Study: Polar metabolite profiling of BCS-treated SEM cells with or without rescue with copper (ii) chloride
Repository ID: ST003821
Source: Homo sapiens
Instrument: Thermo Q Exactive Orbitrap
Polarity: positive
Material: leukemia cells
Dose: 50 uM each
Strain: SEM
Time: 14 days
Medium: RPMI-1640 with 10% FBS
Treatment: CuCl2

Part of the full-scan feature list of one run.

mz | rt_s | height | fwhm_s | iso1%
354.983 | 449 | 7.2e4 | 12 | -
257.149 | 449 | 7.0e4 | 27 | -
136.112 | 450 | 3.8e5 | 156 | -
150.128 | 450 | 3.7e5 | 154 | -
123.100 | 450 | 2.1e5 | 211 | -
456.161 | 450 | 1.8e5 | 10 | -
200.164 | 450 | 9.8e4 | 61 | -
301.088 | 450 | 7.4e4 | 18 | -
484.253 | 450 | 7.4e4 | 33 | -
116.107 | 450 | 7.2e4 | 34 | -
274.274 | 450 | 7.1e4 | 25 | -
165.091 | 450 | 7.0e4 | 37 | -
610.179 | 450 | 6.6e4 | 21 | -
340.029 | 450 | 6.1e4 | 13 | -
189.123 | 452 | 4.5e5 | 13 | -
137.060 | 452 | 1.4e5 | 16 | -
203.062 | 452 | 1.2e5 | 49 | -
113.035 | 452 | 1.2e5 | 22 | -
168.138 | 452 | 1.2e5 | 59 | -
428.383 | 452 | 1.1e5 | 121 | -
236.149 | 452 | 9.5e4 | 18 | -
170.081 | 452 | 9.3e4 | 24 | -
277.200 | 452 | 9.2e4 | 13 | -
216.972 | 452 | 8.4e4 | 10 | -
253.154 | 452 | 8.1e4 | 56 | -
456.230 | 452 | 7.9e4 | 10 | -
455.128 | 452 | 7.8e4 | 6 | -
126.091 | 452 | 7.2e4 | 39 | -
130.159 | 453 | 2.8e5 | 104 | -
378.131 | 453 | 2.7e5 | 12 | -
150.076 | 453 | 2.1e5 | 19 | -
141.066 | 453 | 2.0e5 | 22 | -
168.123 | 453 | 1.4e5 | 159 | -
98.077 | 453 | 1.3e5 | 10 | -
465.155 | 453 | 1.2e5 | 9 | -
127.089 | 453 | 1.1e5 | 13 | -
522.251 | 453 | 9.6e4 | 52 | -
175.123 | 453 | 7.1e4 | 45 | -
175.148 | 453 | 7.1e4 | 9 | -
338.341 | 453 | 6.8e4 | 13 | -
144.096 | 455 | 6.3e5 | 13 | -
129.092 | 455 | 3.0e5 | 15 | -
124.087 | 455 | 2.4e5 | 116 | -
194.113 | 455 | 2.4e5 | 13 | -
155.071 | 455 | 1.7e5 | 16 | -
153.066 | 455 | 1.6e5 | 16 | -
121.065 | 455 | 1.4e5 | 9 | -
347.096 | 455 | 1.4e5 | 18 | -
183.078 | 455 | 1.0e5 | 16 | -
190.102 | 455 | 1.0e5 | 10 | -
233.134 | 455 | 8.3e4 | 6 | -
125.107 | 455 | 7.7e4 | 45 | -
270.085 | 455 | 7.5e4 | 9 | -
227.200 | 455 | 7.1e4 | 13 | -
133.061 | 455 | 7.1e4 | 18 | -
245.194 | 455 | 6.9e4 | 21 | -
186.149 | 455 | 6.9e4 | 42 | -
216.196 | 455 | 6.8e4 | 43 | -
462.985 | 455 | 6.3e4 | 22 | -
95.049 | 455 | 6.0e4 | 6 | -
173.081 | 456 | 6.9e5 | 15 | -
118.065 | 456 | 2.5e5 | 18 | -
129.064 | 456 | 2.3e5 | 10 | -
229.154 | 456 | 1.8e5 | 15 | -
146.081 | 456 | 1.7e5 | 28 | -
188.092 | 456 | 1.4e5 | 30 | -
381.170 | 456 | 8.7e4 | 45 | -
350.156 | 456 | 8.2e4 | 40 | -
253.179 | 456 | 6.9e4 | 9 | -
758.213 | 456 | 6.9e4 | 25 | -
133.101 | 456 | 6.4e4 | 43 | -
219.097 | 458 | 4.9e5 | 19 | -
126.073 | 458 | 1.3e5 | 12 | -
236.072 | 458 | 1.2e5 | 16 | -
114.072 | 458 | 9.6e4 | 7 | -
279.093 | 458 | 9.5e4 | 55 | -
285.107 | 458 | 8.8e4 | 24 | -
161.096 | 458 | 7.9e4 | 50 | -
87.044 | 458 | 7.6e4 | 37 | -
129.074 | 459 | 8.0e4 | 12 | -
316.176 | 459 | 7.8e4 | 48 | -
786.158 | 461 | 2.6e5 | 12 | 35
130.123 | 461 | 2.2e5 | 39 | -
237.196 | 461 | 1.4e5 | 56 | -
457.303 | 461 | 1.1e5 | 52 | -
386.162 | 461 | 1.0e5 | 39 | -
435.218 | 461 | 9.5e4 | 42 | -
198.149 | 461 | 9.1e4 | 53 | -
380.993 | 461 | 9.1e4 | 27 | -
126.103 | 461 | 8.7e4 | 34 | -
506.171 | 461 | 8.7e4 | 9 | -
631.048 | 461 | 8.6e4 | 45 | -
193.155 | 461 | 7.0e4 | 28 | -
177.112 | 461 | 6.5e4 | 27 | -
440.942 | 462 | 1.9e5 | 48 | -
139.018 | 462 | 7.6e4 | 39 | -
152.016 | 464 | 1.0e5 | 61 | -
168.113 | 464 | 7.0e4 | 24 | -
151.050 | 464 | 6.8e4 | 10 | -
403.304 | 464 | 6.2e4 | 12 | -
